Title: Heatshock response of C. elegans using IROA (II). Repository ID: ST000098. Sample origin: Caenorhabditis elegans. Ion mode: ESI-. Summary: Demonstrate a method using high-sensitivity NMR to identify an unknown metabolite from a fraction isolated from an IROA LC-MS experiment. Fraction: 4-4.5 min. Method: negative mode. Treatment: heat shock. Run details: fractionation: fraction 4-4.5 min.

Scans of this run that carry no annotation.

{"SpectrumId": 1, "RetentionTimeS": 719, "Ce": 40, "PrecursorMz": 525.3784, "mz": [325.3237, 324.3202, 323.3166, 78.9590, 326.3270, 322.3146, 156.0055, 152.9953, 327.3316, 142.0183, 155.0022, 218.0614, 201.0548, 112.9856, 96.9705, 515.9952, 219.0652, 68.9952, 173.0565, 242.0882, 155.9690, 70.9497], "intensity": [100, 90, 48, 38, 36, 18, 15, 13, 13, 10, 3, 3, 3, 3, 2, 2, 2, 2, 2, 2, 2, 1]}

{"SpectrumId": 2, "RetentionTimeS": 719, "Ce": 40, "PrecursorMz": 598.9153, "mz": [283.2633, 152.9953, 78.9590, 284.2669, 241.0113, 134.9625, 200.9549, 96.9702, 156.0051, 134.9871, 327.3286, 242.0150, 544.0314, 153.9986, 455.4877, 132.9932, 84.9864, 164.8804], "intensity": [100, 92, 78, 53, 51, 21, 18, 15, 15, 9, 6, 6, 5, 5, 4, 4, 4, 4]}

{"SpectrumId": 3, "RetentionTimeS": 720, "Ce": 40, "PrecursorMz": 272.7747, "mz": [126.9047, 270.7773, 272.7751, 59.0136, 114.9032, 271.2271, 173.9600, 61.9882, 63.8953, 66.0340], "intensity": [100, 25, 16, 6, 1, 1, 1, 1, 1, 1]}

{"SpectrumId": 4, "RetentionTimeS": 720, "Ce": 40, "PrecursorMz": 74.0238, "mz": [74.0238, 72.0170, 56.0131, 72.0082, 68.6507, 61.6750, 65.3214], "intensity": [100, 7, 6, 2, 1, 1, 1]}

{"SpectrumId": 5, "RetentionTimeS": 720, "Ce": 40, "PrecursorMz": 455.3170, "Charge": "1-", "mz": [156.0054, 78.9590, 155.0020, 96.9700, 152.9951, 174.0159, 112.9856, 68.9957, 153.9992], "intensity": [100, 48, 20, 8, 3, 3, 2, 1, 1]}

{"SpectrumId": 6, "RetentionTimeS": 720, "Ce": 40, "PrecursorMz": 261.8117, "mz": [126.9047, 261.8111, 80.9747, 119.0574, 242.7684, 219.1365], "intensity": [100, 26, 7, 5, 4, 4]}

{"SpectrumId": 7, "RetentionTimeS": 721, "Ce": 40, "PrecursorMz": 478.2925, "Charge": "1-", "mz": [281.2477, 282.2510, 78.9590, 283.2544, 152.9957, 140.0117, 196.0375, 280.2357, 214.0475, 156.0055, 279.2318, 197.0404, 96.9703, 112.9854], "intensity": [100, 74, 20, 20, 7, 7, 6, 5, 4, 3, 3, 2, 1, 1]}

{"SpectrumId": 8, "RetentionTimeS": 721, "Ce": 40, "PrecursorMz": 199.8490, "mz": [57.9753, 139.1123, 199.8494, 178.8904, 183.1023, 59.0137, 134.9627, 111.0815, 103.9767, 155.1066, 59.9713, 112.9860, 107.8615, 142.1044, 57.0345], "intensity": [100, 8, 3, 3, 3, 3, 3, 2, 2, 2, 2, 2, 2, 1, 1]}

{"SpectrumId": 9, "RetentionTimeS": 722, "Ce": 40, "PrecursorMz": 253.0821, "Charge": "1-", "mz": [253.0829, 112.9858, 68.9955, 57.0343, 85.0570, 63.8966, 57.9560], "intensity": [100, 12, 9, 8, 5, 4, 4]}

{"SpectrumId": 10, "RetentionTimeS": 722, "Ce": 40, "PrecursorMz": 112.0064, "mz": [68.9955, 84.9908], "intensity": [100, 3]}

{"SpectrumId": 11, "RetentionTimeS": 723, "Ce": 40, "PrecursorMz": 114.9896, "mz": [68.9955, 99.9263, 112.9855, 84.9908, 113.0028, 69.9989, 98.0251, 72.0453], "intensity": [100, 6, 5, 4, 4, 2, 2, 1]}

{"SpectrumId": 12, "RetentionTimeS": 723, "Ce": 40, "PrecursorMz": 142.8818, "mz": [115.9206, 142.8821, 99.0554, 113.9260, 98.0710, 87.0092, 98.0519, 97.0668, 88.0406, 99.0459, 116.9282, 98.9077, 78.9593, 83.0504, 75.0089, 116.0393, 69.9822], "intensity": [100, 16, 13, 8, 7, 7, 6, 5, 3, 3, 3, 2, 2, 1, 1, 1, 1]}

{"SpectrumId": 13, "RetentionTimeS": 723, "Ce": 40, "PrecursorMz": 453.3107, "mz": [156.0054, 78.9590, 155.0020, 112.9856, 96.9700, 152.9955, 153.9989, 174.0155], "intensity": [100, 66, 32, 19, 11, 11, 11, 1]}

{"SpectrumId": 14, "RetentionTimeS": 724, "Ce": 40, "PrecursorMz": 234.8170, "mz": [126.9047, 233.1538, 234.8170, 219.9835, 162.1201, 70.0667], "intensity": [100, 41, 31, 3, 2, 2]}

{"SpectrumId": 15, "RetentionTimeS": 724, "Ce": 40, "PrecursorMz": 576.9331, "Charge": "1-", "mz": [112.9856, 68.9955, 78.9590, 152.9957, 156.0051, 96.9696, 113.9883, 452.8227, 489.3580, 134.9868], "intensity": [100, 58, 10, 5, 3, 1, 1, 1, 1, 1]}

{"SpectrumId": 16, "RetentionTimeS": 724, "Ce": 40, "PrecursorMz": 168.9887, "mz": [125.0970, 168.9901, 85.0299, 125.0612, 153.0066, 97.0662, 141.8769, 68.9958, 78.9595, 71.0502, 133.9621, 55.9575, 55.0392], "intensity": [100, 91, 67, 66, 66, 62, 51, 49, 49, 46, 46, 36, 34]}

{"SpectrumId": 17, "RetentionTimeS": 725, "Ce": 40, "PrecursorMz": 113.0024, "mz": [68.9955, 113.0029, 84.9907], "intensity": [100, 5, 3]}

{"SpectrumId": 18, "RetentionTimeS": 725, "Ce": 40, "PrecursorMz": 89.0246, "mz": [89.0246, 81.6927, 54.3874, 75.6519, 50.1489], "intensity": [100, 2, 2, 2, 2]}

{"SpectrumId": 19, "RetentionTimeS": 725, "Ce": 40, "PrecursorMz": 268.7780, "mz": [126.9047, 268.7779], "intensity": [100, 22]}

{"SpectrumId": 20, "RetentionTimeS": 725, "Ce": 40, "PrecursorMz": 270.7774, "mz": [126.9047, 270.7771, 268.7785, 59.0137], "intensity": [100, 29, 7, 3]}

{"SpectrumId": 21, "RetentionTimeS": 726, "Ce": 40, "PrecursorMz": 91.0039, "mz": [89.0245, 87.1295, 70.9422, 60.2863, 63.1117, 60.4639], "intensity": [100, 10, 10, 9, 9, 8]}

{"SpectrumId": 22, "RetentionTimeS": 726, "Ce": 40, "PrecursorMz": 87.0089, "mz": [87.0090, 72.6569, 73.0555, 83.4361, 54.6346], "intensity": [100, 18, 17, 17, 15]}

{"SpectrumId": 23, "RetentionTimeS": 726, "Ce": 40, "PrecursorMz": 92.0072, "mz": [78.7707, 85.7246, 54.1227], "intensity": [100, 100, 83]}

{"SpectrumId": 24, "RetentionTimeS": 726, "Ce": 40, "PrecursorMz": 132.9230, "mz": [115.9206, 68.9956, 112.9852, 107.0365, 116.9206, 132.9228, 92.0255, 59.0135, 85.1039, 87.0452, 65.9356, 131.0708, 70.9831], "intensity": [100, 43, 22, 21, 14, 5, 4, 4, 3, 3, 3, 3, 3]}

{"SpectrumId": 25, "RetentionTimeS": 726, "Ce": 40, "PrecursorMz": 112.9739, "mz": [68.9955, 84.9908], "intensity": [100, 3]}

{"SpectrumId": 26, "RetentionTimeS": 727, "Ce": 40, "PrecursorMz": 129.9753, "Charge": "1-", "mz": [61.9881, 87.0455, 128.0351, 85.0296, 85.0660, 102.0462, 99.9265, 86.0614, 59.0136, 128.0101, 85.0043, 118.9654, 101.0251, 57.0342, 58.0293], "intensity": [100, 13, 5, 4, 4, 4, 4, 3, 3, 3, 2, 2, 2, 2, 2]}

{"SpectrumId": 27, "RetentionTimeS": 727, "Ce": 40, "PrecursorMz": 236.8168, "mz": [126.9046, 236.8168, 234.8175, 121.0291, 192.9247, 120.9390, 110.1434, 69.9518, 65.9910, 50.9557], "intensity": [100, 44, 18, 6, 4, 4, 4, 3, 3, 3]}

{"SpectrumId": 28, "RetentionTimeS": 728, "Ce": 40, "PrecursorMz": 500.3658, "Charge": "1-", "mz": [299.3078, 298.3042, 297.3013, 78.9590, 142.0182, 296.2975, 156.0053, 298.2710, 68.9958, 299.2755, 201.0535, 300.2817, 324.8846, 51.0282, 51.9492, 60.0675], "intensity": [100, 88, 59, 36, 15, 13, 11, 6, 4, 4, 3, 3, 3, 2, 2, 2]}

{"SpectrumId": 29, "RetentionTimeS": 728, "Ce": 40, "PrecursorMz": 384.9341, "mz": [112.9857, 177.0918, 194.0800, 101.0998, 380.2469, 89.0826, 69.0346, 55.0477], "intensity": [100, 11, 4, 3, 3, 3, 2, 2]}

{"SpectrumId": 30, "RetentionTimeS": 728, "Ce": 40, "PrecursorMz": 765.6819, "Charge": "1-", "mz": [78.9590, 142.0181, 297.2975, 296.2903, 298.3046, 299.3085, 295.2852, 141.0147, 294.2820, 282.2821, 283.2867, 140.0114, 284.2904, 152.9953, 112.9856, 156.0054, 283.2554, 96.9702, 281.2791, 300.3204, 201.0554, 282.2530, 281.2447, 68.9955, 174.0155, 280.2730, 514.0283, 153.9983], "intensity": [100, 44, 34, 30, 22, 20, 20, 10, 9, 9, 7, 6, 5, 5, 5, 4, 4, 4, 2, 2, 2, 2, 1, 1, 1, 1, 1, 1]}
